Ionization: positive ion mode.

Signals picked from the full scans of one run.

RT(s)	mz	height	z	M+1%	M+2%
187	651.322	6.6e3	3	95	-
187	326.826	1.5e4	3	56	-
187	489.736	1.1e4	2	53	-
187	940.512	5.6e3	1	59	-
187	614.347	5.3e3	-	-	-
187	556.328	4.1e3	3	86	-
187	489.322	3.8e3	-	-	-
187	481.750	3.6e3	2	71	-
188	935.991	7.8e3	-	-	-
188	680.360	7.1e3	1	42	-
188	936.129	6.6e3	-	-	-
188	936.275	5.5e3	-	-	-
188	676.293	5.1e3	3	64	-
188	475.724	8.0e3	2	49	-
188	912.499	7.4e3	1	50	-
188	317.490	4.9e3	-	-	-
188	936.416	4.5e3	-	-	-
188	675.349	4.3e3	-	-	-
188	218.974	3.8e3	-	-	-
188	567.273	3.4e3	1	56	-
188	456.752	3.3e3	-	-	-
188	936.565	3.2e3	-	-	-
188	935.842	4.0e3	-	-	-
188	467.747	3.9e3	2	60	-
189	273.166	1.4e4	1	12	-
189	475.731	7.1e3	2	55	-
189	573.704	3.8e3	-	-	-
189	573.503	5.3e3	-	-	-
189	573.103	4.3e3	-	-	-
189	716.123	4.2e3	2	135	-
189	260.185	1.2e4	-	-	-
189	573.304	7.3e3	-	-	-
189	716.375	7.1e3	2	64	-
189	713.682	6.2e3	3	128	-
189	173.080	3.9e3	-	-	-
190	217.107	7.1e3	-	-	-
190	301.070	3.2e3	-	-	-
190	229.139	1.3e4	-	-	-
190	126.990	4.0e3	-	-	-
190	273.955	4.6e3	-	-	-
190	115.959	3.2e3	-	-	-
191	241.105	2.0e4	-	-	-
191	569.274	9.3e3	3	84	-
191	612.883	6.2e3	2	73	-
191	257.972	4.2e3	-	-	-
192	255.945	1.2e4	-	-	-
192	272.936	7.7e3	-	-	-
192	574.311	5.4e3	-	-	-
192	236.999	5.1e3	-	-	-
192	188.068	4.0e3	-	-	-
192	574.060	3.4e3	2	100	-
192	231.904	5.4e3	-	-	-
193	430.243	1.1e4	-	-	-
193	503.785	6.6e3	-	-	-
193	503.536	5.5e3	2	60	-
193	177.955	4.9e3	-	-	-
193	282.907	3.4e3	-	-	-
193	619.343	5.2e3	-	-	-
194	126.990	4.3e3	-	-	-
194	689.900	1.9e4	2	73	-
194	199.188	4.4e3	-	-	-
194	791.420	3.3e3	2	65	-
194	431.707	8.6e3	2	44	-
194	472.922	4.3e3	3	83	-
195	645.597	6.4e3	-	-	-
195	671.844	5.5e3	-	-	-
195	860.464	3.6e3	-	-	-
195	645.344	5.4e3	2	87	-
195	580.306	4.6e3	-	-	-
196	259.203	1.8e4	-	-	-
196	563.807	9.6e3	2	66	-
196	634.330	7.8e3	-	-	-
196	652.308	7.7e3	2	63	-
196	440.535	7.4e3	3	58	-
196	660.298	7.4e3	2	60	-
196	422.559	6.5e3	3	74	-
196	644.325	5.8e3	2	61	-
196	739.761	3.3e3	3	67	-
196	259.199	2.3e4	-	-	-
196	257.975	4.6e3	-	-	-
196	663.312	3.6e3	2	73	-
196	203.063	1.0e4	1	17	-
196	231.907	5.9e3	-	-	-
196	666.343	4.6e3	2	70	-
196	567.296	3.8e3	1	41	-
197	255.945	1.2e4	-	-	-
197	431.221	7.7e3	-	-	-
197	553.780	4.0e3	2	39	-
197	256.168	4.0e3	-	-	-
197	793.774	3.4e3	-	-	-
198	299.108	2.4e4	1	11	-
198	315.078	3.9e3	-	-	-
198	406.652	1.2e4	2	37	-
198	272.936	7.1e3	-	-	-
198	774.344	3.5e3	-	-	-
198	425.627	3.4e3	2	39	-
199	666.852	4.5e3	2	73	-
199	257.979	4.3e3	-	-	-
199	557.306	4.0e3	-	-	-
199	285.131	1.5e4	-	-	-
199	906.010	1.1e4	-	-	-
199	255.942	1.1e4	-	-	-
199	996.610	6.9e3	-	-	-
199	712.369	5.7e3	-	-	-
199	664.880	4.5e3	-	-	-
199	176.553	3.9e3	-	-	-
199	218.977	3.5e3	-	-	-
200	779.797	2.3e4	-	-	-
200	185.114	2.0e4	-	-	-
200	846.171	1.7e4	-	-	-
200	952.519	1.6e4	-	-	-
200	766.856	1.5e4	-	-	-
200	659.828	1.2e4	-	-	-
200	846.269	1.1e4	-	-	-
200	905.917	1.1e4	-	-	-
200	659.986	8.4e3	-	-	-
200	996.509	6.9e3	-	-	-
200	996.405	6.6e3	-	-	-
200	906.281	6.1e3	-	-	-
200	743.395	5.6e3	3	123	-
200	987.478	3.7e3	2	86	-
200	660.137	3.7e3	-	-	-
200	783.061	3.6e3	-	-	-
200	361.139	3.2e3	-	-	-
200	846.067	2.0e4	-	-	-
200	714.897	1.6e4	-	-	-
200	651.059	1.2e4	-	-	-
200	712.300	7.1e3	-	-	-
200	651.214	6.5e3	-	-	-
200	247.083	4.1e3	-	-	-
200	651.365	3.6e3	-	-	-
200	952.185	3.5e3	-	-	-
200	848.263	3.2e3	-	-	-
200	769.425	1.6e4	-	-	-
200	705.396	1.5e4	-	-	-
200	712.083	1.3e4	-	-	-
200	650.980	9.9e3	-	-	-
200	712.228	8.5e3	-	-	-
200	861.166	5.2e3	-	-	-
200	996.813	4.1e3	-	-	-
200	689.016	4.0e3	3	115	-
201	705.227	2.3e4	-	-	-
201	726.734	3.3e3	-	-	-
201	672.349	3.2e3	1	44	-
201	857.572	2.3e4	-	-	-
201	240.150	1.9e4	-	-	-
201	952.965	9.2e3	-	-	-
201	846.372	8.4e3	-	-	-
201	857.877	8.3e3	-	-	-
201	857.980	5.1e3	-	-	-
201	956.965	3.5e3	-	-	-
201	536.281	2.0e4	2	62	-
201	952.632	1.7e4	-	-	-
201	952.743	1.5e4	-	-	-
201	952.854	1.3e4	-	-	-
201	857.775	1.2e4	-	-	-
201	953.073	7.8e3	-	-	-
201	953.189	4.4e3	-	-	-
201	779.979	9.2e3	-	-	-
201	678.851	7.7e3	2	82	-
201	861.468	4.1e3	-	-	-
201	861.263	4.0e3	-	-	-
202	940.523	3.5e3	-	-	-
202	940.296	1.0e4	-	-	-
202	594.548	4.1e3	-	-	-
202	781.609	3.9e3	-	-	-
202	940.066	2.0e4	-	-	-
202	939.956	1.9e4	-	-	-
202	940.183	1.4e4	-	-	-
202	639.028	1.3e4	3	94	-
202	942.888	4.8e3	2	84	-
202	257.135	3.8e3	-	-	-
202	641.243	3.4e3	3	92	-
203	218.974	3.7e3	-	-	-
203	694.412	3.6e3	-	-	-
203	887.952	7.4e3	-	-	-
203	888.117	4.4e3	-	-	-
203	341.131	3.5e3	-	-	-
204	922.503	7.1e3	-	-	-
204	922.726	5.5e3	-	-	-
204	830.353	1.1e4	-	-	-
204	922.612	6.5e3	-	-	-
204	922.840	4.8e3	-	-	-
204	177.949	5.0e3	-	-	-
204	922.959	3.2e3	-	-	-
205	268.087	3.6e3	-	-	-
205	933.175	3.8e3	-	-	-
206	203.063	1.5e4	-	-	-
206	388.191	6.1e3	2	55	-
206	805.389	3.8e3	-	-	-
206	805.181	3.7e3	-	-	-
206	805.589	3.7e3	-	-	-
206	805.802	4.1e3	-	-	-
207	218.151	5.3e3	-	-	-
207	574.530	3.7e3	-	-	-
208	835.084	4.0e3	-	-	-
209	304.247	8.9e3	1	18	-
209	723.667	3.5e3	-	-	-
209	255.010	3.3e3	-	-	-
209	229.139	5.7e3	-	-	-
